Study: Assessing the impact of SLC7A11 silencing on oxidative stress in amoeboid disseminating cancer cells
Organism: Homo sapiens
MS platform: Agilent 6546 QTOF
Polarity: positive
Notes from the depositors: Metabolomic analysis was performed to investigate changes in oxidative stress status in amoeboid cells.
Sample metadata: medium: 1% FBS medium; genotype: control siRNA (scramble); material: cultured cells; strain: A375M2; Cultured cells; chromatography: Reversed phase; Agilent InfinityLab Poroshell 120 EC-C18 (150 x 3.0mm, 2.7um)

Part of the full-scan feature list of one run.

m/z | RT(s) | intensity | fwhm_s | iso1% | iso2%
694.444 | 10 | 5.1e4 | 6 | 74 | -
567.366 | 10 | 4.6e4 | 8 | 33 | -
707.165 | 11 | 7.2e4 | 6 | 65 | 56
413.264 | 11 | 4.3e4 | 6 | - | -
672.431 | 11 | 3.4e4 | 5 | 77 | -
531.405 | 12 | 3.0e5 | 5 | 31 | 8
532.436 | 12 | 1.0e5 | 4 | 32 | -
576.462 | 12 | 6.0e4 | 3 | - | -
702.210 | 12 | 5.4e4 | 4 | 63 | 50
515.410 | 13 | 4.2e4 | 4 | - | -
101.107 | 13 | 4.0e4 | 5 | - | -
118.086 | 13 | 3.8e4 | 3 | - | -
198.939 | 15 | 8.1e4 | 5 | 16 | 16
140.916 | 15 | 4.6e4 | 6 | - | -
339.372 | 15 | 4.5e4 | 5 | 32 | -
344.874 | 15 | 3.3e4 | 5 | - | -
110.008 | 15 | 3.3e4 | 10 | - | -
352.338 | 19 | 6.2e4 | 28 | 32 | 7
126.127 | 21 | 4.7e4 | 10 | 10 | -
298.869 | 25 | 3.0e4 | 13 | - | -
236.899 | 27 | 4.0e4 | 12 | - | -
246.934 | 33 | 3.6e4 | 141 | - | -
414.839 | 34 | 3.5e4 | 26 | 8 | 9
590.802 | 35 | 3.0e4 | 37 | - | -
398.873 | 37 | 3.8e4 | 63 | - | -
552.855 | 43 | 7.9e4 | 35 | - | -
376.892 | 44 | 1.1e5 | 50 | - | -
158.960 | 47 | 3.0e5 | 53 | - | -
176.970 | 47 | 2.9e5 | 44 | 2 | -
352.934 | 47 | 4.0e4 | 33 | - | -
566.843 | 48 | 7.7e4 | 49 | 7 | 6
374.915 | 48 | 3.6e4 | 45 | - | -
198.952 | 50 | 1.0e5 | 63 | 4 | -
922.006 | 53 | 7.2e4 | 81 | 24 | -
140.950 | 56 | 4.4e4 | 53 | - | -
374.904 | 64 | 5.0e4 | 70 | - | -
390.880 | 66 | 1.4e5 | 93 | - | -
121.050 | 73 | 5.4e4 | 124 | - | -
412.861 | 90 | 4.1e4 | 109 | - | -
220.934 | 91 | 3.6e4 | 114 | - | -
116.941 | 96 | 3.7e4 | 107 | - | -
196.907 | 97 | 1.5e5 | 138 | - | -
118.920 | 102 | 1.0e5 | 141 | - | -
218.939 | 102 | 5.0e4 | 112 | - | -
214.917 | 110 | 1.9e5 | 142 | - | -
102.925 | 111 | 4.2e4 | 142 | - | -
428.828 | 150 | 3.8e4 | 99 | - | -
236.899 | 152 | 4.3e4 | 78 | - | -
146.165 | 165 | 1.1e5 | 18 | 10 | -
180.930 | 167 | 9.6e4 | 13 | - | -
198.940 | 168 | 1.5e5 | 13 | 17 | 17
239.966 | 169 | 6.3e4 | 13 | 18 | 20
102.943 | 171 | 4.4e4 | 12 | - | -
110.959 | 172 | 5.7e4 | 11 | - | -
182.962 | 173 | 1.2e5 | 8 | - | -
110.008 | 173 | 9.9e4 | 11 | 14 | 17
266.915 | 173 | 8.6e4 | 11 | 27 | 31
108.962 | 173 | 4.0e4 | 7 | - | -
183.963 | 173 | 4.0e4 | 7 | - | -
184.960 | 173 | 3.5e4 | 8 | 17 | 10
406.947 | 176 | 3.0e4 | 3 | - | -
129.138 | 177 | 5.0e5 | 6 | 9 | -
112.112 | 177 | 4.4e5 | 7 | 9 | -
203.222 | 177 | 1.5e5 | 6 | 13 | -
226.951 | 179 | 1.4e5 | 5 | 4 | -
430.912 | 179 | 5.4e4 | 5 | 8 | -
286.880 | 179 | 3.7e4 | 4 | - | -
242.924 | 179 | 3.2e4 | 5 | - | -
362.925 | 179 | 3.2e4 | 5 | - | -
354.867 | 179 | 2.9e4 | 4 | - | -
264.898 | 179 | 2.9e4 | 5 | - | -
770.848 | 179 | 2.9e4 | 5 | - | -
702.861 | 180 | 3.1e4 | 5 | 13 | -
838.836 | 180 | 3.0e4 | 5 | 19 | -
158.964 | 180 | 3.0e4 | 5 | - | -
566.887 | 180 | 2.9e4 | 5 | - | -
634.874 | 180 | 2.8e4 | 5 | - | -
254.899 | 181 | 3.9e4 | 3 | - | -
164.930 | 182 | 8.1e4 | 5 | - | -
186.911 | 182 | 7.3e4 | 4 | - | -
191.040 | 193 | 4.0e4 | 6 | 6 | -
258.110 | 194 | 8.9e5 | 9 | 10 | 2
280.091 | 194 | 2.5e5 | 6 | 10 | 2
184.073 | 194 | 2.0e5 | 12 | 7 | -
537.194 | 194 | 1.4e5 | 4 | 18 | 5
221.018 | 194 | 1.3e5 | 6 | 8 | 2
296.065 | 194 | 3.8e4 | 6 | 9 | 9
515.212 | 194 | 3.7e4 | 4 | 20 | -
125.000 | 195 | 1.4e5 | 11 | 3 | 1
166.062 | 195 | 6.1e4 | 11 | 7 | -
104.107 | 196 | 4.9e5 | 9 | 7 | -
214.006 | 199 | 9.2e4 | 8 | 7 | 3
192.024 | 199 | 4.6e4 | 6 | 6 | -
118.086 | 200 | 1.2e5 | 5 | 8 | -
203.052 | 200 | 4.2e4 | 9 | 12 | -
164.930 | 203 | 7.3e4 | 16 | - | -
137.071 | 204 | 8.6e5 | 9 | 8 | -
162.112 | 205 | 6.7e5 | 7 | 8 | 1
103.039 | 205 | 1.2e5 | 8 | 5 | 2
102.091 | 205 | 1.0e5 | 9 | 8 | -
